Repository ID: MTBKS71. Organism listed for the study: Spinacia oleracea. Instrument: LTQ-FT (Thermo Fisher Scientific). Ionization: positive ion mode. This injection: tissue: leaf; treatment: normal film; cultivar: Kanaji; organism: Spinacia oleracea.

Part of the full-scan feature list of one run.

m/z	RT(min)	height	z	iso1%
789.705	35.00	1.0e4	-	-
425.232	35.00	8.0e3	-	-
1381.954	35.00	8.0e3	-	-
691.024	35.04	1.2e4	-	-
614.208	35.07	9.4e3	-	-
552.791	35.07	7.8e3	-	-
502.550	35.07	7.3e3	-	-
460.672	35.07	6.8e3	-	-
1105.599	35.10	8.2e3	-	-
470.358	35.10	7.4e3	-	-
541.282	35.14	2.0e4	-	-
614.234	35.14	1.6e4	-	-
552.812	35.14	1.3e4	-	-
394.866	35.14	1.2e4	-	-
789.723	35.14	1.2e4	-	-
502.556	35.14	9.8e3	-	-
921.339	35.14	9.8e3	-	-
460.677	35.14	9.6e3	-	-
425.240	35.14	9.4e3	-	-
1381.982	35.14	8.3e3	-	-
368.542	35.14	7.0e3	-	-
691.011	35.20	1.5e4	-	-
842.419	35.20	1.1e4	-	-
460.681	35.20	7.7e3	-	-
827.399	35.20	7.3e3	-	-
308.001	35.24	1.0e4	-	-
812.419	35.24	8.0e3	-	-
236.184	35.27	1.7e4	-	-
309.998	35.27	1.2e4	1	20
394.871	35.27	9.3e3	-	-
425.246	35.27	8.8e3	-	-
826.396	35.37	2.0e4	-	-
490.293	35.37	1.6e4	-	-
614.225	35.37	1.4e4	-	-
789.709	35.37	1.1e4	-	-
502.547	35.37	8.8e3	-	-
460.668	35.37	8.6e3	-	-
921.322	35.37	7.7e3	-	-
541.282	35.40	2.1e4	-	-
617.421	35.40	7.6e3	1	43
382.030	35.44	6.8e3	1	27
309.998	35.50	9.6e3	-	-
502.559	35.54	7.2e3	-	-
405.207	35.54	7.1e3	-	-
350.117	35.64	2.1e4	1	17
614.243	35.64	1.5e4	-	-
552.819	35.64	1.3e4	-	-
839.372	35.64	1.1e4	1	44
394.873	35.64	8.7e3	-	-
691.020	35.67	1.4e4	-	-
381.036	35.67	8.8e3	-	-
308.001	35.74	1.2e4	-	-
691.052	35.77	9.7e3	-	-
614.271	35.77	8.7e3	-	-
914.512	35.84	1.9e4	1	47
897.487	35.84	1.5e4	1	41
439.358	35.84	1.2e4	1	27
308.001	35.87	1.0e4	-	-
236.184	35.90	1.8e4	-	-
508.341	35.97	1.5e4	1	34
309.998	35.97	9.7e3	-	-
350.117	36.00	1.7e4	1	25
394.879	36.00	9.8e3	-	-
460.693	36.00	7.6e3	-	-
691.026	36.04	1.6e4	-	-
614.248	36.04	1.6e4	-	-
789.739	36.04	1.4e4	-	-
921.356	36.04	1.0e4	-	-
502.567	36.04	1.0e4	-	-
1382.008	36.04	9.8e3	-	-
1105.621	36.04	9.7e3	-	-
460.689	36.04	9.4e3	-	-
1461.435	36.04	9.3e3	3	184
612.210	36.04	8.9e3	-	-
1455.658	36.04	7.0e3	1	76
812.419	36.08	9.7e3	-	-
425.255	36.08	8.2e3	-	-
617.421	36.08	7.4e3	-	-
394.883	36.12	8.7e3	-	-
1241.540	36.12	8.3e3	-	-
308.001	36.15	1.2e4	-	-
789.764	36.15	1.1e4	-	-
502.581	36.15	9.2e3	-	-
1105.649	36.15	7.7e3	-	-
691.039	36.19	1.4e4	-	-
502.573	36.19	8.4e3	-	-
614.236	36.22	2.0e4	-	-
552.817	36.22	1.8e4	-	-
789.733	36.22	1.6e4	-	-
225.796	36.22	1.6e4	-	-
394.874	36.22	1.5e4	-	-
425.246	36.22	1.4e4	-	-
502.559	36.22	1.4e4	-	-
460.681	36.22	1.2e4	-	-
1132.744	36.22	9.4e3	-	-
826.397	36.22	7.8e3	-	-
345.511	36.22	6.8e3	-	-
699.358	36.25	2.3e4	1	35
691.005	36.25	2.1e4	-	-
789.721	36.25	1.6e4	-	-
338.693	36.25	1.1e4	-	-
460.675	36.25	1.0e4	-	-
736.413	36.25	9.6e3	-	-
747.430	36.25	9.0e3	-	-
347.200	36.25	7.2e3	-	-
1335.737	36.29	2.3e4	1	78
715.332	36.29	2.0e4	1	34
1148.603	36.29	1.7e4	2	150
1120.733	36.29	1.1e4	1	59
1026.487	36.29	1.0e4	1	53
381.036	36.29	1.0e4	-	-
704.336	36.29	1.0e4	2	66
425.239	36.29	9.6e3	-	-
659.346	36.29	9.4e3	1	50
394.894	36.29	8.7e3	-	-
696.350	36.29	7.2e3	-	-
614.226	36.32	1.7e4	-	-
552.802	36.32	1.5e4	-	-
789.710	36.32	1.3e4	-	-
394.864	36.32	1.1e4	-	-
921.327	36.32	9.8e3	-	-
368.538	36.32	6.8e3	-	-
266.233	36.39	1.6e4	-	-
925.273	36.39	7.0e3	-	-
249.206	36.43	2.0e4	1	21
350.117	36.43	1.8e4	-	-
690.989	36.43	1.6e4	-	-
614.214	36.43	1.5e4	-	-
789.697	36.43	1.3e4	-	-
394.859	36.43	1.2e4	-	-
925.020	36.43	9.7e3	-	-
502.545	36.43	9.4e3	-	-
616.510	36.43	8.8e3	-	-
460.667	36.43	8.6e3	-	-
616.343	36.43	7.7e3	3	78
762.213	36.50	2.1e4	1	40
551.353	36.50	1.3e4	-	-
308.001	36.50	1.3e4	-	-
387.181	36.50	1.2e4	-	-
789.724	36.50	1.1e4	-	-
394.869	36.50	1.0e4	-	-
404.207	36.50	8.7e3	-	-
622.275	36.54	1.9e4	-	-
309.998	36.57	1.2e4	-	-
766.207	36.57	7.4e3	-	-
826.425	36.64	2.4e4	1	52
541.614	36.67	6.7e3	-	-
781.439	36.71	1.0e4	-	-
381.036	36.71	8.2e3	-	-
551.854	36.77	9.0e3	-	-
126.543	36.83	2.5e4	-	-
921.344	36.83	1.4e4	-	-
1095.564	36.83	1.2e4	-	-
308.001	36.83	1.2e4	-	-
325.238	36.83	7.7e3	-	-
614.242	36.86	2.4e4	-	-
236.184	36.86	1.9e4	-	-
126.544	36.86	1.6e4	-	-
394.869	36.86	1.3e4	-	-
425.240	36.86	1.3e4	-	-
368.549	36.86	1.1e4	-	-
368.544	36.86	8.8e3	-	-
345.510	36.86	7.1e3	-	-
789.755	36.89	2.1e4	-	-
873.352	36.89	2.1e4	1	60
691.014	36.89	2.0e4	-	-
253.089	36.89	1.7e4	-	-
225.796	36.89	1.7e4	-	-
460.687	36.89	1.5e4	-	-
552.812	36.89	1.5e4	-	-
862.365	36.89	1.5e4	-	-
1105.602	36.89	1.4e4	-	-
1163.661	36.89	1.3e4	-	-
691.059	36.89	1.1e4	-	-
368.556	36.89	1.1e4	-	-
502.593	36.89	9.5e3	-	-
552.846	36.89	9.2e3	-	-
345.520	36.89	8.6e3	-	-
394.894	36.89	8.1e3	-	-
1105.704	36.89	7.5e3	-	-
223.504	36.89	7.5e3	-	-
818.915	36.89	7.1e3	-	-
327.706	36.89	7.0e3	-	-
614.262	36.92	2.7e4	-	-
691.043	36.92	2.6e4	-	-
552.836	36.92	2.3e4	-	-
552.824	36.92	2.3e4	-	-
789.726	36.92	1.8e4	-	-
552.817	36.92	1.7e4	-	-
425.250	36.92	1.7e4	-	-
253.089	36.92	1.7e4	-	-
1105.645	36.92	1.7e4	-	-
394.886	36.92	1.6e4	-	-
502.579	36.92	1.6e4	-	-
861.361	36.92	1.6e4	-	-
425.259	36.92	1.4e4	-	-
368.560	36.92	1.0e4	-	-
1485.769	36.92	9.6e3	-	-
839.431	36.92	8.7e3	-	-
677.336	36.92	7.6e3	-	-
